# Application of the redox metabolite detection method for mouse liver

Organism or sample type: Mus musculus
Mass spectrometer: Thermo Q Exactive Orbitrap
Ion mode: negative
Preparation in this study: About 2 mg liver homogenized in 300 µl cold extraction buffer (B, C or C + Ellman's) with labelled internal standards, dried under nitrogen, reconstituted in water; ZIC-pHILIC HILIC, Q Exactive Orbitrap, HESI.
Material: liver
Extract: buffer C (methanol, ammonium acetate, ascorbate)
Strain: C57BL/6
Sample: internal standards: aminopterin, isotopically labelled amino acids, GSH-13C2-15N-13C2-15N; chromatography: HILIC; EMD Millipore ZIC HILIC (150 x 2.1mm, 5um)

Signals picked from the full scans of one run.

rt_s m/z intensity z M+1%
1072 254.015 2.3e4 - -
1072 135.945 2.1e4 - -
1074 96.977 5.2e4 - -
1074 93.019 2.5e4 - -
1074 74.025 2.1e4 - -
1075 96.009 2.2e4 - -
1077 162.960 1.3e5 - -
1077 192.912 3.8e4 - -
1080 195.906 8.7e4 - -
1083 191.020 1.2e5 - -
1083 346.056 1.0e5 - -
1083 145.014 9.0e4 - -
1083 137.967 3.3e4 - -
1083 306.076 3.2e4 - -
1083 78.959 2.5e4 - -
1086 254.015 2.6e4 - -
1086 130.051 2.2e4 - -
1086 196.936 2.1e4 - -
1087 288.895 2.4e4 - -
1089 162.960 1.3e5 - -
1089 134.986 3.2e4 - -
1090 394.966 1.2e5 1 12
1090 94.030 2.6e4 - -
1092 192.912 2.8e4 - -
1093 336.868 3.7e4 1 34
1095 272.883 8.9e4 - -
1095 141.019 2.3e4 - -
1096 254.919 1.4e5 - -
1098 172.970 1.3e5 - -
1098 294.912 5.9e4 - -
1099 100.986 1.9e5 - -
1099 376.861 5.9e4 - -
1101 117.929 5.4e4 - -
1101 196.903 2.6e4 - -
1103 96.009 2.2e4 - -
1104 96.977 4.7e4 - -
1106 354.879 5.3e4 - -
1106 153.092 2.7e4 - -
1106 221.182 2.3e4 - -
1107 162.960 1.6e5 - -
1107 194.952 8.4e4 - -
1109 332.897 3.2e4 - -
1115 254.015 2.2e4 - -
1116 90.971 2.0e5 - -
1116 96.977 4.9e4 - -
1116 105.936 2.2e4 - -
1118 154.960 1.0e5 - -
1118 93.019 2.5e4 - -
1118 166.041 2.2e4 - -
1119 183.103 2.2e4 - -
1121 114.934 2.7e4 - -
1124 124.007 3.5e4 - -
1124 220.147 2.6e4 - -
1124 224.916 2.4e4 - -
1124 159.103 2.2e4 - -
1124 123.009 2.2e4 - -
1125 176.942 3.7e4 - -
1125 111.045 2.3e4 - -
1127 276.901 2.8e4 - -
1128 185.118 2.6e4 - -
1128 306.986 2.5e4 - -
1131 151.077 2.1e4 - -
1133 196.936 2.3e4 - -
1133 112.999 2.2e4 - -
1134 146.966 1.1e5 - -
1134 166.054 5.6e4 - -
1134 311.891 2.2e4 - -
1136 96.978 5.2e4 - -
1136 93.019 2.3e4 - -
1136 118.918 2.1e4 - -
1137 199.098 2.5e4 - -
1137 183.103 2.2e4 - -
1145 96.978 5.3e4 - -
1145 288.887 3.0e4 - -
1145 482.825 2.6e4 - -
1145 155.072 2.5e4 - -
1145 149.010 2.2e4 - -
1145 221.182 2.2e4 - -
1146 234.945 5.2e4 - -
1146 166.041 2.5e4 - -
1146 159.066 2.4e4 - -
1148 316.894 5.1e4 - -
1149 124.007 8.2e4 - -
1149 115.004 6.6e4 - -
1149 246.930 6.2e4 - -
1149 310.878 5.6e4 - -
1149 244.906 4.9e4 - -
1149 195.051 4.5e4 - -
1149 174.017 2.4e4 - -
1149 133.014 2.3e4 - -
1151 86.000 3.1e4 - -
1151 308.883 2.3e4 - -
1152 262.908 1.2e5 - -
1152 328.879 1.0e5 - -
1152 300.917 3.8e4 - -
1152 118.009 3.5e4 - -
1152 182.010 3.1e4 - -
1152 368.872 2.4e4 - -
1152 86.025 2.2e4 - -
1154 394.851 8.5e4 - -
1154 352.895 2.8e4 - -
1154 221.182 2.5e4 - -
1154 125.061 2.2e4 - -
1154 142.051 2.2e4 - -
1155 279.233 7.9e4 - -
1155 434.843 7.3e4 - -
1155 87.009 7.0e4 - -
1155 500.815 4.3e4 - -
1155 350.871 4.1e4 - -
1155 382.866 3.3e4 - -
1155 286.922 2.8e4 - -
1155 594.794 2.6e4 - -
1155 105.056 2.4e4 - -
1155 114.020 2.3e4 - -
1155 131.071 2.2e4 - -
1155 153.031 2.2e4 - -
1157 340.910 2.4e4 - -
1157 418.867 2.4e4 - -
1157 280.942 2.2e4 - -
1158 311.891 7.7e4 - -
1158 200.958 5.6e4 - -
1158 606.780 3.1e4 - -
1158 355.879 2.8e4 - -
1158 336.889 2.7e4 - -
1160 364.874 8.2e4 - -
1160 93.019 2.7e4 - -
1160 371.871 2.2e4 - -
1161 306.922 6.5e4 - -
1161 462.849 2.7e4 - -
1161 438.866 2.5e4 - -
1161 406.882 2.3e4 - -
1161 522.806 2.2e4 - -
1163 478.858 5.0e4 - -
1163 344.878 1.1e5 - -
1163 266.929 6.7e4 - -
1163 372.894 6.1e4 - -
1163 576.803 5.8e4 - -
1163 134.986 5.0e4 - -
1163 409.867 3.7e4 - -
1163 389.871 2.8e4 - -
1163 403.875 2.6e4 - -
1163 153.092 2.1e4 - -
1164 291.895 8.9e4 - -
1164 397.860 8.3e4 - -
1164 169.124 2.6e4 - -
1164 234.158 2.5e4 - -
1164 350.893 2.4e4 - -
1166 356.885 4.1e4 - -
1166 417.856 7.3e4 - -
1166 556.807 5.6e4 - -
1166 96.978 5.5e4 - -
1166 195.051 4.8e4 - -
1166 145.014 3.4e4 - -
1166 224.083 2.8e4 - -
1167 768.740 3.7e4 - -
1167 495.835 2.9e4 - -
1167 548.816 2.4e4 - -
1167 92.025 2.1e4 - -
1169 450.842 6.4e4 - -
1169 412.886 4.3e4 - -
1169 145.124 2.6e4 - -
1170 652.791 7.8e4 - -
1170 456.857 2.7e4 - -
1170 719.768 3.6e4 - -
1170 947.684 2.3e4 - -
1170 111.045 2.2e4 - -
1170 183.103 2.2e4 - -
1170 737.763 2.2e4 - -
1172 453.850 8.5e4 - -
1172 825.733 5.3e4 - -
1172 758.759 5.3e4 - -
1172 402.873 3.3e4 - -
1172 295.907 3.1e4 - -
1172 799.732 3.0e4 - -
1172 150.002 2.5e4 - -
1172 518.850 2.4e4 - -
1172 509.838 2.2e4 - -
1172 442.865 2.2e4 - -
1173 662.772 4.6e4 - -
1173 633.296 4.5e4 - -
1173 841.719 3.6e4 - -
1173 874.704 3.5e4 - -
1173 127.040 2.8e4 - -
1173 140.035 2.5e4 - -
1173 661.776 2.2e4 - -
1175 526.828 4.2e4 - -
1175 821.721 3.2e4 1 74
1175 684.782 2.9e4 - -
1175 515.831 2.8e4 - -
1175 598.810 2.7e4 - -
1175 389.871 2.4e4 - -
1175 419.867 2.3e4 - -
1175 159.066 2.1e4 - -
1175 726.750 2.1e4 - -
1176 944.027 3.2e4 - -
1176 384.876 3.2e4 - -
1176 166.041 2.2e4 - -
1176 858.047 2.1e4 - -
1178 860.053 5.4e4 - -
1178 788.737 4.9e4 - -
